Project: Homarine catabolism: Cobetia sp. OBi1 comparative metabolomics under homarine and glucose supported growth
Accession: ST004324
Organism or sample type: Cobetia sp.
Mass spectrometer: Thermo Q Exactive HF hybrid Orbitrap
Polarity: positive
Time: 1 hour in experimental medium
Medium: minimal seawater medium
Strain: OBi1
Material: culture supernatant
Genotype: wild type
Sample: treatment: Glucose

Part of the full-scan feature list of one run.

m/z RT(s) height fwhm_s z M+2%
219.048 5 1.3e5 5 - -
142.004 5 1.1e5 5 - -
91.042 5 9.2e4 5 - -
163.098 5 5.4e4 97 - -
109.102 5 4.6e4 6 - -
129.103 6 1.6e5 3 - -
101.108 6 1.4e5 4 - -
84.081 6 1.3e5 6 - -
143.118 6 1.1e5 5 - -
178.987 6 8.8e4 75 - -
71.050 6 8.6e4 16 - -
68.050 6 7.0e4 6 - -
141.091 6 6.6e4 7 - -
141.102 7 5.8e4 5 - -
156.102 7 5.5e4 5 - -
227.510 7 4.5e4 7 - -
129.091 7 4.4e4 7 - -
81.071 7 4.0e4 4 - -
187.087 7 3.7e4 10 - -
153.091 7 3.2e4 10 - -
384.403 8 8.4e4 7 - -
133.134 8 6.4e4 16 - -
111.081 8 4.4e4 12 - -
139.112 8 3.8e4 10 - -
283.070 9 1.1e5 79 - -
154.119 9 6.1e4 4 - -
410.162 9 5.0e4 4 - -
270.148 9 3.2e4 10 - -
268.155 9 1.3e5 7 - -
283.144 9 7.2e4 7 - -
189.135 9 4.5e4 7 - -
143.107 9 2.5e4 7 - -
325.081 9 2.5e4 7 - -
136.022 10 9.5e4 18 - -
312.230 10 5.7e4 11 - -
286.213 10 3.6e4 52 - -
371.093 10 2.8e4 5 - -
227.212 10 2.5e4 80 - -
86.080 10 1.9e4 7 - -
339.182 11 7.9e4 53 - -
286.118 11 5.2e4 16 - -
371.328 11 4.1e4 7 - -
180.982 11 3.2e4 45 - -
428.276 11 3.2e4 22 - -
130.066 11 3.0e4 33 - -
227.505 11 2.7e4 8 - -
135.102 11 2.3e4 11 - -
171.138 11 1.7e4 12 - -
358.202 12 7.3e4 44 - -
240.104 12 5.1e4 11 - -
141.984 12 4.4e4 15 - -
213.094 12 2.1e4 9 - -
191.129 13 1.9e4 8 - -
141.114 14 2.6e4 17 - -
108.058 15 1.9e4 17 - -
203.101 16 2.2e4 21 - -
420.215 17 2.9e4 80 - -
127.062 17 2.5e4 75 - -
329.150 18 8.6e4 45 - -
179.064 18 4.0e4 35 - -
328.210 18 2.4e4 17 - -
365.317 18 2.3e4 12 - -
305.190 19 5.0e4 11 - -
282.031 19 2.3e4 7 - -
191.111 19 1.8e4 11 - -
196.081 20 1.7e4 7 - -
383.115 21 4.7e4 50 - -
329.280 21 4.6e4 94 - -
181.015 21 4.3e4 60 - -
536.166 21 3.3e4 69 - -
330.265 21 2.7e4 33 - -
172.097 21 2.6e4 35 - -
420.333 21 2.4e4 21 - -
213.065 21 2.2e4 18 - -
304.285 21 2.0e4 7 - -
126.092 22 2.9e4 75 - -
251.985 22 2.7e4 75 - -
343.174 22 2.4e4 30 - -
262.239 22 1.7e4 8 - -
135.077 23 5.3e4 64 - -
60.058 23 5.1e4 8 - -
66.035 23 3.9e4 89 - -
101.060 23 2.0e4 22 - -
169.002 24 2.8e4 16 - -
175.098 24 2.3e4 21 - -
149.118 25 2.5e4 24 - -
349.166 25 2.4e4 16 - -
398.995 25 2.3e4 11 - -
136.112 25 2.1e4 13 - -
194.998 25 4.4e4 75 - -
216.114 25 4.4e4 95 - -
275.278 25 3.3e4 26 - -
62.983 25 2.3e4 77 - -
214.984 26 2.3e4 25 - -
227.495 26 2.2e4 8 - -
312.196 27 9.8e4 40 - -
339.088 27 6.0e4 51 - -
332.186 27 1.9e4 9 - -
515.162 27 1.9e4 16 - -
105.045 28 6.5e4 12 - -
